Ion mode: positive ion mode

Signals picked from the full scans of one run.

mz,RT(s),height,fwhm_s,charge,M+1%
736.415,285,2.9e1,5,-,-
112.020,285,1.7e1,9,-,-
437.996,285,1.4e1,3,-,-
186.958,285,1.8e1,9,-,-
158.008,286,1.6e1,4,-,-
185.990,287,1.4e1,5,-,-
788.229,287,1.1e1,4,-,-
155.007,288,2.3e1,6,-,-
565.156,288,2.1e1,4,-,-
158.001,288,1.7e1,4,-,-
207.070,289,6.3e1,2,-,-
114.971,289,1.2e1,6,-,-
758.684,289,5.7e1,4,-,-
112.015,290,1.7e1,9,-,-
678.090,290,2.4e1,4,-,-
158.008,290,1.3e1,8,-,-
1573.442,291,2.9e1,3,-,-
745.234,291,5.8e1,3,-,-
855.131,291,5.0e1,4,-,-
1511.406,291,3.8e1,4,-,-
833.217,291,3.6e1,4,-,-
209.154,291,2.4e1,4,-,-
783.660,292,2.4e1,3,-,-
209.159,292,2.3e1,5,-,-
793.191,292,5.6e1,3,-,-
1263.336,292,5.0e1,4,-,-
1594.330,292,4.7e1,4,1,132
797.672,292,3.8e1,3,-,-
565.163,292,3.2e1,5,-,-
914.124,292,1.4e1,4,-,-
770.206,293,6.0e1,5,-,-
785.206,293,4.5e1,4,-,-
413.065,293,2.9e1,6,-,-
729.522,293,2.3e1,4,3,70
729.356,293,2.3e1,3,-,-
413.076,293,3.7e1,5,-,-
785.189,293,2.8e1,3,-,-
870.123,293,1.3e1,3,-,-
625.184,294,5.7e1,3,-,-
414.074,294,2.7e1,5,-,-
110.018,294,1.1e1,5,-,-
626.160,294,1.1e1,5,-,-
624.279,295,4.6e1,4,-,-
794.179,295,2.6e1,3,-,-
463.129,295,6.0e1,4,-,-
175.150,296,4.3e1,4,-,-
247.130,296,1.6e1,3,-,-
596.279,296,4.9e1,4,-,-
111.985,297,1.3e1,5,-,-
111.020,297,3.5e1,45,-,-
325.115,297,1.3e1,5,-,-
355.122,298,5.1e1,4,-,-
155.007,298,2.5e1,11,-,-
115.967,298,1.5e1,10,-,-
534.223,299,3.9e1,4,-,-
336.196,299,2.6e1,3,-,-
185.981,299,2.0e1,7,-,-
112.018,300,2.0e1,25,-,-
795.431,300,1.3e1,4,-,-
819.393,301,1.8e1,5,-,-
531.164,301,1.5e1,3,-,-
130.969,301,3.1e1,22,-,-
100.510,301,1.2e1,11,-,-
110.017,302,1.3e1,4,-,-
596.276,303,4.6e1,5,-,-
589.200,303,3.6e1,3,-,-
186.963,304,2.8e1,6,-,-
341.140,304,2.1e1,3,-,-
102.092,306,2.5e1,7,-,-
177.058,306,1.6e1,3,-,-
565.180,306,1.3e1,4,-,-
163.063,306,3.7e1,3,-,-
838.411,306,2.6e1,5,-,-
111.023,307,3.3e1,11,-,-
110.021,307,1.5e1,11,-,-
552.251,308,5.3e1,5,-,-
596.178,308,3.5e1,3,-,-
128.954,308,3.5e1,17,-,-
570.194,308,3.4e1,3,-,-
111.986,308,1.3e1,6,-,-
133.106,308,2.5e1,2,-,-
182.980,309,2.0e1,9,-,-
774.233,310,2.6e1,3,-,-
113.966,310,5.7e1,22,-,-
799.174,310,4.4e1,4,-,-
336.188,311,4.3e1,3,-,-
186.957,311,2.9e1,6,-,-
655.187,311,2.3e1,4,-,-
102.096,311,2.1e1,7,-,-
451.144,312,1.6e1,4,-,-
143.959,312,1.3e1,7,-,-
477.294,312,5.7e1,4,-,-
550.246,313,3.3e1,6,-,-
201.015,313,2.0e1,8,-,-
185.988,313,1.5e1,6,-,-
191.142,313,1.8e1,4,-,-
209.159,314,3.9e1,5,-,-
105.034,314,4.1e1,3,-,-
401.161,314,3.8e1,4,-,-
155.000,315,2.2e1,3,-,-
201.010,315,1.3e1,7,-,-
128.956,316,2.7e1,4,-,-
551.245,316,1.4e1,5,-,-
149.026,316,3.2e1,4,-,-
1008.686,316,1.4e1,4,-,-
858.164,316,1.2e1,3,-,-
159.974,316,1.2e1,5,-,-
525.125,318,4.7e1,4,-,-
330.078,318,1.5e1,3,-,-
588.091,318,6.3e1,5,-,-
469.048,319,3.3e1,4,-,-
1009.196,319,2.1e1,5,-,-
821.227,319,1.6e1,5,-,-
830.207,320,4.6e1,5,-,-
689.206,320,1.9e1,5,-,-
115.963,320,1.2e1,3,-,-
845.218,320,6.0e1,3,-,-
155.004,320,2.9e1,7,-,-
102.094,320,2.5e1,15,-,-
799.180,320,2.3e1,3,-,-
948.133,321,1.9e1,5,3,119
201.012,321,1.7e1,11,-,-
993.301,322,2.9e1,4,-,-
149.133,322,2.4e1,3,-,-
111.984,322,1.1e1,5,-,-
158.007,322,1.9e1,4,-,-
169.981,322,1.2e1,2,-,-
837.835,323,2.0e1,3,-,-
520.239,324,5.6e1,6,-,-
836.258,324,2.6e1,3,-,-
115.966,324,1.9e1,4,-,-
449.114,324,1.7e1,3,-,-
158.965,325,6.5e1,18,-,-
128.955,325,3.7e1,12,-,-
868.302,325,1.3e1,4,-,-
465.227,326,3.6e1,4,-,-
100.511,326,1.2e1,6,-,-
685.197,327,1.9e1,5,-,-
392.261,328,3.0e1,4,-,-
112.017,328,2.1e1,9,-,-
169.983,328,1.4e1,3,-,-
171.996,328,1.2e1,7,-,-
686.184,328,1.2e1,5,-,-
283.160,329,3.8e1,4,-,-
155.004,329,2.2e1,5,-,-
175.150,329,4.5e1,3,-,-
874.436,330,1.1e1,3,-,-
829.210,330,2.2e1,3,-,-
747.193,331,3.5e1,2,-,-
111.986,331,1.7e1,17,-,-
771.221,331,5.2e1,6,-,-
514.149,331,2.9e1,3,-,-
186.961,331,1.9e1,5,-,-
681.212,332,2.3e1,3,-,-
823.246,332,2.3e1,5,-,-
201.011,332,1.9e1,5,-,-
285.175,332,3.4e1,7,-,-
823.395,332,1.8e1,5,-,-
185.991,332,1.4e1,6,-,-
761.220,333,3.3e1,3,-,-
447.234,333,2.5e1,3,-,-
177.057,333,2.0e1,5,-,-
130.969,333,3.8e1,30,-,-
835.264,334,5.2e1,5,-,-
802.238,334,5.1e1,4,-,-
557.173,334,2.9e1,5,-,-
114.973,334,1.1e1,8,-,-
635.292,335,2.6e1,3,-,-
434.251,335,2.4e1,3,-,-
435.275,335,2.2e1,2,-,-
110.023,335,1.4e1,6,-,-
271.196,335,4.1e1,5,-,-
666.219,335,3.8e1,3,-,-
778.256,336,1.2e1,5,-,-
115.967,337,1.6e1,7,-,-
745.217,338,1.8e1,5,-,-
155.005,338,3.0e1,8,-,-
112.015,339,2.3e1,4,-,-
564.291,339,2.0e1,4,-,-
741.201,342,5.3e1,5,-,-
739.191,343,3.5e1,3,-,-
768.334,343,2.1e1,5,-,-
185.988,346,1.3e1,3,-,-
331.082,347,4.6e1,5,-,-
201.007,348,1.7e1,5,-,-
112.016,348,1.6e1,2,-,-
988.198,348,1.3e1,4,-,-
309.219,348,2.0e1,5,-,-
801.207,349,1.4e1,4,-,-
102.093,349,2.9e1,19,-,-
110.019,349,1.7e1,23,-,-
754.256,350,3.5e1,4,-,-
759.228,350,2.2e1,4,-,-
1746.305,350,1.4e1,3,-,-
219.105,350,3.4e1,3,-,-
114.969,350,1.3e1,4,-,-
559.176,351,3.3e1,3,-,-
719.224,351,3.0e1,3,-,-
171.152,353,2.1e1,4,-,-
115.966,353,1.4e1,5,-,-
